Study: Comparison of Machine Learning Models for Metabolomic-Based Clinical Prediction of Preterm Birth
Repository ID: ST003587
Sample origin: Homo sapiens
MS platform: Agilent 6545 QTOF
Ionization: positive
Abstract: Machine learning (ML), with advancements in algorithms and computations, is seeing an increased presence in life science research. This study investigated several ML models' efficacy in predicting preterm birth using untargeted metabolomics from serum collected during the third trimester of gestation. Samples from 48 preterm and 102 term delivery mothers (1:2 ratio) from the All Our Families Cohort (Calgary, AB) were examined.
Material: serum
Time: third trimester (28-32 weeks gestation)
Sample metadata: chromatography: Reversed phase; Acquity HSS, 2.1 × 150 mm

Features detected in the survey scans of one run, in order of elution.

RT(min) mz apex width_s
7.45 321.103 1.2e3 6
7.45 350.217 9.8e2 3
7.45 483.242 8.8e2 4
7.46 150.071 4.4e3 9
7.47 387.233 9.6e2 8
7.47 351.211 7.4e2 6
7.47 175.080 1.2e3 10
7.48 245.114 3.2e3 4
7.48 185.153 1.5e3 4
7.48 392.728 1.2e3 3
7.48 409.182 8.0e2 6
7.48 150.572 7.7e2 9
7.48 170.083 2.3e3 9
7.48 310.200 1.2e3 4
7.49 313.197 2.5e3 6
7.49 303.155 1.8e3 4
7.49 313.096 1.3e3 9
7.49 304.150 7.5e2 9
7.49 343.206 7.5e2 8
7.49 172.028 3.5e3 9
7.49 251.124 3.0e3 11
7.49 318.075 1.9e3 10
7.49 315.177 1.5e3 5
7.49 259.129 1.2e3 3
7.49 112.990 9.2e2 9
7.49 255.156 8.4e2 4
7.49 151.566 7.3e2 6
7.50 293.135 1.9e3 4
7.50 359.202 1.5e3 7
7.50 261.145 1.4e3 8
7.50 233.151 9.0e2 4
7.50 263.161 3.9e3 4
7.50 247.127 1.4e3 4
7.51 365.155 1.4e3 3
7.51 311.146 1.2e3 5
7.52 293.171 1.7e3 8
7.52 243.158 2.4e3 3
7.52 272.258 8.2e2 4
7.53 163.112 2.1e3 4
7.53 261.169 1.4e3 4
7.53 295.187 1.1e3 6
7.53 211.131 2.6e3 4
7.53 403.229 1.4e3 7
7.54 205.120 8.6e2 5
7.54 233.105 2.6e3 4
7.54 547.853 1.0e3 10
7.54 332.204 7.6e2 5
7.55 484.793 1.8e3 9
7.55 506.806 1.5e3 9
7.55 813.515 7.4e2 11
7.55 184.169 3.9e3 4
7.55 503.827 1.4e3 9
7.56 528.318 2.2e3 9
7.56 481.814 1.5e3 10
7.56 429.274 8.3e2 9
7.57 459.801 1.7e3 9
7.57 572.344 1.4e3 9
7.57 396.741 1.2e3 10
7.57 462.278 3.4e3 10
7.57 594.357 1.1e3 8
7.57 451.287 7.5e2 10
7.58 309.144 1.9e3 5
7.58 550.331 1.9e3 9
7.58 374.226 1.7e3 9
7.58 415.775 1.3e3 9
7.58 769.489 1.2e3 10
7.58 393.187 1.0e3 4
7.58 504.329 8.1e2 10
7.58 393.761 7.7e2 9
7.58 440.265 3.6e3 10
7.58 418.252 3.3e3 11
7.58 484.292 3.2e3 10
7.58 506.304 2.8e3 9
7.58 725.463 1.7e3 9
7.59 437.788 1.5e3 10
7.59 259.093 2.4e3 4
7.59 525.840 1.2e3 9
7.59 550.832 9.4e2 9
7.60 681.437 2.0e3 10
7.60 637.411 1.6e3 9
7.60 91.054 1.0e3 4
7.60 136.059 9.4e2 4
7.60 396.239 2.8e3 9
7.60 405.250 1.4e3 3
7.60 418.754 1.4e3 11
7.60 593.385 9.6e2 9
7.60 199.132 8.0e2 4
7.60 148.562 7.7e2 5
7.61 407.202 4.9e3 6
7.61 239.124 2.0e3 4
7.62 289.176 2.5e3 4
7.62 332.182 1.3e3 4
7.62 301.140 1.1e3 4
7.62 288.289 1.1e3 4
7.62 208.138 1.0e3 5
7.63 185.153 1.1e3 4
7.63 68.993 2.4e3 120
7.64 367.171 1.9e3 4
7.64 244.262 3.6e3 4
7.65 335.182 3.9e3 4
7.65 409.218 3.7e3 4
7.65 421.181 2.0e3 4
7.65 172.169 1.5e3 4
7.65 425.242 7.8e2 13
7.66 89.507 3.2e3 121
7.66 249.109 1.3e3 5
7.67 286.143 1.3e3 4
7.67 491.281 9.2e2 16
7.68 98.096 1.9e3 4
7.68 505.332 1.0e3 7
7.68 219.135 9.2e2 14
7.68 277.140 2.5e3 5
7.68 101.950 1.5e3 118
7.68 447.255 9.8e2 19
7.68 469.268 8.3e2 12
7.69 307.150 9.0e2 6
7.69 315.215 2.7e3 7
7.70 267.156 1.1e3 6
7.70 295.187 9.0e2 6
7.70 353.155 8.1e2 6
7.70 181.122 2.2e3 4
7.70 343.294 1.3e3 3
7.70 229.199 7.5e2 9
7.71 203.104 2.2e3 4
7.71 289.141 1.9e3 4
7.71 316.187 7.3e2 4
7.71 253.140 1.7e3 5
7.71 274.022 8.0e2 4
7.72 304.283 4.8e3 3
7.72 268.188 1.7e3 9
7.72 288.645 1.5e3 4
7.72 541.272 1.2e3 4
7.73 519.291 2.3e3 4
7.73 279.156 2.2e3 6
7.73 297.130 1.6e3 5
7.73 395.202 9.1e2 5
7.73 407.202 4.7e3 8
7.73 231.062 1.6e3 4
7.73 397.181 1.3e3 6
7.73 303.269 1.2e3 4
7.74 271.189 3.0e3 4
7.74 289.200 2.8e3 4
7.74 208.134 1.6e3 4
7.74 423.196 1.2e3 5
7.75 302.268 3.3e3 4
7.75 184.590 1.0e3 4
7.75 333.165 8.4e2 8
7.76 180.102 1.1e3 4
7.76 329.194 9.1e2 4
7.77 441.208 1.4e3 5
7.79 363.213 1.1e3 5
7.80 244.263 5.4e3 4
7.80 255.166 1.1e3 5
7.81 235.130 1.3e3 14
7.82 237.145 1.6e3 9
7.82 283.151 1.3e3 8
7.82 125.986 4.3e3 121
7.82 172.169 1.8e3 4
7.82 281.172 1.5e3 22
7.82 214.252 1.1e3 9
7.83 313.161 1.2e3 5
7.84 304.283 3.3e3 4
7.84 369.225 8.5e2 14
7.84 208.065 7.5e2 4
7.84 180.136 3.1e3 4
7.84 405.187 1.3e3 4
7.84 391.208 1.2e3 7
7.85 119.067 1.1e3 4
7.85 667.418 7.5e2 13
7.86 253.176 1.5e3 4
7.86 250.114 1.4e3 7
7.86 209.114 1.1e3 8
7.86 251.124 1.7e3 5
7.86 247.166 1.6e3 4
7.86 122.964 1.2e3 108
7.86 304.229 7.5e2 3
7.87 200.164 1.0e3 4
7.87 411.197 1.2e3 4
7.88 623.389 1.4e3 12
7.88 293.135 9.5e2 7
7.88 377.191 7.9e2 6
7.89 536.341 8.5e2 10
7.90 442.335 1.6e3 11
7.90 337.161 1.3e3 5
7.90 557.840 1.2e3 10
7.90 554.860 1.2e3 11
7.90 530.387 1.0e3 12
7.90 576.874 9.5e2 10
7.90 491.313 4.9e3 11
7.90 359.239 4.4e3 9
7.90 579.363 2.2e3 11
7.90 486.361 1.3e3 10
7.90 601.364 1.3e3 9
7.90 532.847 1.3e3 10
7.90 448.293 1.1e3 12
7.90 262.177 1.1e3 4
7.90 398.309 1.0e3 11
7.91 535.338 3.6e3 11
7.91 513.814 1.5e3 11
7.91 583.253 4.6e3 4
7.91 557.339 2.1e3 10
7.91 322.200 1.8e3 3
7.91 510.834 1.5e3 11
7.92 488.821 1.5e3 10
7.92 535.827 1.3e3 10
7.92 579.853 1.0e3 11
7.92 289.139 8.7e2 5
7.92 61.007 8.2e2 27
7.92 513.312 2.9e3 11
7.92 295.150 2.0e3 4
7.92 147.030 1.2e3 123
7.93 533.349 7.9e2 9
7.94 309.166 1.6e3 5
7.94 605.235 9.7e2 4
7.94 324.249 8.3e2 4
7.94 633.254 2.7e3 3
7.94 175.024 9.4e2 4
7.95 150.016 4.1e3 5
7.95 315.213 2.8e3 5
7.95 459.067 1.6e3 4
7.95 150.513 1.5e3 5
7.95 469.788 1.5e3 10
7.95 158.519 1.5e3 4
7.95 511.336 7.9e2 10
7.95 360.242 7.4e2 9
7.95 219.047 5.6e3 5
7.95 180.963 2.7e3 4
7.95 129.001 1.8e3 4
7.95 447.775 1.4e3 10
7.95 162.038 1.3e3 5
7.95 266.519 7.6e2 3
7.96 178.013 4.5e3 4
7.96 302.999 3.6e3 4
7.96 179.013 3.4e3 4
7.96 347.040 3.0e3 2
7.96 286.273 2.8e3 4
7.96 236.073 2.1e3 5
7.96 180.011 1.4e3 4
7.96 171.027 9.6e2 5
7.96 259.533 8.2e2 4
7.96 125.005 8.0e2 4
7.96 151.510 7.4e2 4
7.97 321.166 4.5e3 4
7.97 224.073 4.2e3 4
7.97 469.286 2.7e3 11
7.97 491.801 1.5e3 12
7.97 249.109 8.1e2 5
7.98 466.808 1.4e3 10
7.98 292.187 1.1e3 4
7.99 385.221 4.4e3 4
7.99 367.210 2.6e3 4
7.99 402.247 1.4e3 3
7.99 379.207 1.3e3 5
7.99 423.178 1.1e3 3
7.99 225.195 1.0e3 4
7.99 212.088 1.3e3 4
7.99 323.182 7.5e2 10
8.00 172.169 4.6e3 4
8.00 249.205 1.2e3 5
8.01 444.795 1.1e3 11
8.01 205.119 1.2e3 4
8.01 439.228 8.9e2 3
8.01 294.203 8.0e2 4
8.02 277.140 3.3e3 4
8.02 425.260 2.1e3 12
8.02 422.782 8.5e2 11
8.02 249.145 2.9e3 10
8.02 255.158 1.6e3 4
8.05 132.003 2.6e3 87
8.05 369.187 7.4e2 5
8.06 225.148 1.6e3 4
8.06 739.479 8.0e2 9
8.06 247.129 1.9e3 5
8.06 381.233 8.5e2 11
8.07 413.135 9.0e2 10
8.07 358.293 7.7e2 4
8.07 695.453 7.6e2 10
8.07 251.161 8.9e2 8
8.08 84.960 2.3e3 121
8.08 275.184 7.4e2 3
8.08 209.153 2.1e3 4
8.08 332.182 1.7e3 3
8.09 289.140 3.2e3 4
8.09 261.109 1.0e3 4
8.10 128.951 2.3e3 128
8.10 353.192 1.7e3 5
8.10 142.976 1.1e3 118
8.11 307.187 4.3e3 4
8.11 311.182 1.5e3 4
8.11 178.123 1.5e3 4
8.12 286.273 4.6e3 4
8.12 349.161 1.0e3 6
8.12 425.213 1.6e3 4
8.12 199.169 1.3e3 3
8.12 461.270 9.1e2 9
8.13 417.244 1.3e3 8
8.13 281.135 7.9e2 5
8.13 287.276 8.2e2 4
8.14 265.103 4.2e3 4
8.15 330.166 9.0e2 5
8.15 347.218 8.4e2 5
8.16 302.304 2.1e3 4
8.16 233.114 2.9e3 4
8.17 157.083 1.4e3 93
8.17 370.294 8.3e2 4
8.18 369.223 3.8e3 6
8.18 393.187 1.1e3 4
8.19 299.182 4.9e3 4
8.19 373.218 1.4e3 5
8.19 330.245 1.2e3 4
8.19 652.398 7.7e2 11
8.19 285.064 8.0e2 5
8.19 327.191 7.7e2 7
8.19 231.135 7.6e2 5
8.20 379.207 1.1e3 4
8.20 488.267 1.1e3 4
8.20 630.386 1.1e3 10
8.20 494.283 1.0e3 3
8.21 432.309 4.4e3 4
8.21 265.150 2.5e3 4
8.21 244.637 2.3e3 4
8.21 347.265 1.5e3 4
8.21 627.907 8.9e2 8
8.21 325.283 7.6e2 3
8.22 263.161 5.2e3 5
8.22 439.192 8.7e2 3
8.22 219.135 7.7e2 12
8.23 240.120 1.8e3 5
8.23 255.098 8.8e2 4
8.24 608.372 1.5e3 10
8.24 605.894 7.6e2 12
8.24 233.151 4.0e3 5
8.24 199.169 9.6e2 4
8.25 221.150 5.5e3 7
8.25 343.207 3.4e3 4
8.25 253.140 1.5e3 5
8.25 213.147 1.1e3 4
8.25 248.162 1.1e3 4
8.26 275.122 1.3e3 4
8.26 404.205 4.1e3 3
8.26 425.134 3.2e3 3
8.26 564.847 1.2e3 10
8.26 155.570 8.4e2 4
8.27 586.359 1.8e3 10
8.27 189.090 1.3e3 4
8.27 561.869 1.1e3 9
8.28 207.135 1.9e3 5
8.28 583.881 1.0e3 10
8.28 291.205 7.7e2 4
8.29 405.187 2.8e3 4
8.29 396.239 9.9e2 10
8.29 285.205 3.7e3 4
8.29 542.333 2.4e3 10
8.29 564.346 1.9e3 11
8.29 439.228 8.8e2 4
8.29 418.252 7.9e2 14
8.29 562.370 7.9e2 9
8.29 262.177 7.4e2 4
8.30 335.182 4.5e3 5
8.31 303.216 2.7e3 4
8.31 347.181 1.2e3 11
8.31 374.226 9.3e2 12
8.31 520.320 2.1e3 11
8.31 517.842 1.2e3 10
8.31 191.598 9.2e2 4
8.31 171.085 7.8e2 4
8.33 539.855 1.2e3 10
8.34 198.185 3.7e3 4
8.34 393.187 1.2e3 6
8.34 126.075 9.4e2 3
8.34 280.188 1.6e3 4
8.34 495.830 1.3e3 10
8.34 518.344 7.9e2 9
8.35 307.114 8.7e2 4
8.36 407.202 1.2e3 10
8.37 637.410 2.2e3 13
8.37 254.120 1.7e3 3
8.37 186.956 1.6e3 128
8.37 498.307 2.3e3 11
8.37 235.130 1.2e3 4
8.37 632.455 7.7e2 12
8.38 311.145 2.6e3 6
8.38 351.214 2.3e3 4
8.38 255.156 2.1e3 3
8.38 279.192 1.4e3 10
8.38 224.603 7.3e2 3
8.38 204.090 2.0e3 3
8.38 341.120 1.7e3 4
8.38 275.161 1.7e3 16
8.38 225.148 1.7e3 4
8.38 291.155 9.9e2 6
8.38 343.186 8.2e2 19
8.39 369.225 2.8e3 3
8.39 333.166 2.7e3 4
8.39 386.252 2.4e3 3
8.39 476.294 1.9e3 11
8.39 681.436 1.2e3 13
8.39 208.065 8.4e2 4
8.40 593.385 3.2e3 13
8.40 251.162 1.3e3 6
